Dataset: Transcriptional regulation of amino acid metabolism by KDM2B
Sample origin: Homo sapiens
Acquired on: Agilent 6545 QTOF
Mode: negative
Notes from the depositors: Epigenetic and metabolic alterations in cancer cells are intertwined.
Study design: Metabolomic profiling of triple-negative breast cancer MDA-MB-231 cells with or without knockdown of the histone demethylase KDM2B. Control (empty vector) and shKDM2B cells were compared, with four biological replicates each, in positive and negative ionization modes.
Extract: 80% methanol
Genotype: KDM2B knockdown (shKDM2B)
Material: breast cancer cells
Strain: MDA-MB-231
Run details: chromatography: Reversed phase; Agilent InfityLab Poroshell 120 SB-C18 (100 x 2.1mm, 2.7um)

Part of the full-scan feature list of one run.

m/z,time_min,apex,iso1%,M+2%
391.0159,1.46,2.5e5,9,-
438.9468,1.46,1.6e5,-,-
144.0291,1.46,1.4e5,-,-
386.8309,1.46,7.5e4,-,-
126.0186,1.46,6.3e4,-,-
583.9595,1.46,6.3e4,-,-
558.9017,1.46,5.5e4,-,-
613.9305,1.46,5.5e4,-,-
344.0149,1.46,5.2e4,-,-
412.9988,1.46,4.7e4,-,-
566.9209,1.46,3.6e4,-,-
607.9115,1.48,1.9e5,-,-
98.0233,1.48,1.7e5,-,-
305.9355,1.48,1.4e5,-,-
169.9981,1.48,1.2e5,-,-
603.9645,1.48,1.0e5,-,-
665.8716,1.48,9.3e4,-,-
536.0368,1.48,7.6e4,-,-
609.9099,1.48,6.7e4,-,-
137.0232,1.48,4.5e4,-,-
278.0552,1.48,4.1e4,-,-
171.9949,1.48,3.6e4,-,-
258.0053,1.49,2.3e5,-,-
327.9175,1.49,2.2e5,-,-
309.9771,1.49,2.2e5,-,-
216.9278,1.49,2.1e5,-,-
206.0010,1.49,2.1e5,-,-
330.8017,1.49,1.9e5,-,-
261.9634,1.49,1.9e5,-,-
192.0329,1.49,1.7e5,-,-
271.9556,1.49,1.7e5,-,-
211.9993,1.49,1.7e5,-,-
198.9173,1.49,1.6e5,-,-
214.0325,1.49,1.6e5,-,-
266.0050,1.49,1.4e5,-,-
263.9604,1.49,1.3e5,-,-
329.9149,1.49,1.3e5,-,-
244.0222,1.49,9.5e4,-,-
279.9870,1.49,9.2e4,-,-
307.9322,1.49,9.0e4,-,-
587.9274,1.49,8.9e4,-,-
182.0215,1.49,8.6e4,-,-
331.9590,1.49,8.3e4,-,-
387.8735,1.49,8.2e4,-,-
389.9180,1.49,7.7e4,-,-
385.8764,1.49,7.5e4,-,-
324.7623,1.49,7.5e4,-,-
230.0472,1.49,6.0e4,-,-
319.9224,1.49,6.0e4,-,-
321.9192,1.49,5.9e4,-,-
667.8689,1.49,5.7e4,-,-
367.9362,1.49,5.0e4,-,-
445.8322,1.49,4.5e4,-,-
282.8716,1.49,4.2e4,-,-
727.8694,1.49,3.8e4,-,-
644.9899,1.49,3.7e4,-,-
379.8776,1.49,3.6e4,-,-
282.0210,1.49,3.5e4,-,-
270.7980,1.50,3.0e5,-,-
230.8994,1.50,1.4e5,-,-
256.8767,1.50,1.1e5,-,-
388.7599,1.50,9.9e4,-,-
250.8606,1.50,9.2e4,-,-
337.9463,1.50,5.6e4,-,-
314.8359,1.50,3.6e4,-,-
266.8041,1.51,3.0e5,-,-
272.8427,1.51,2.9e5,-,-
176.0362,1.51,1.7e5,-,-
274.8878,1.51,1.6e5,-,-
288.8589,1.51,1.5e5,-,-
328.8047,1.51,1.4e5,-,-
326.7602,1.51,1.4e5,-,-
296.8900,1.51,1.3e5,-,-
178.0167,1.51,7.4e4,-,-
244.8977,1.51,6.7e4,-,-
386.7630,1.51,6.3e4,-,-
390.7574,1.51,6.0e4,-,-
384.7179,1.51,5.9e4,-,-
392.8022,1.51,5.6e4,-,-
290.9035,1.51,5.3e4,-,-
346.8174,1.51,5.3e4,-,-
504.9438,1.51,4.0e4,-,-
266.9055,1.51,3.9e4,-,-
302.8562,1.51,3.7e4,-,-
733.9372,1.51,3.7e4,-,-
394.7472,1.51,3.5e4,-,-
390.1154,1.51,3.5e4,-,-
258.8734,1.51,3.2e4,-,-
238.9312,1.52,2.7e5,-,-
231.0983,1.52,2.5e5,-,-
217.0292,1.52,2.4e5,-,-
228.9024,1.52,2.3e5,-,-
134.9421,1.52,2.2e5,-,-
222.9150,1.52,1.8e5,-,-
286.8616,1.52,1.5e5,-,-
306.9193,1.52,1.4e5,-,-
119.9457,1.52,1.2e5,-,-
199.0370,1.52,1.1e5,-,-
98.9476,1.52,1.1e5,-,-
298.8878,1.52,1.0e5,-,-
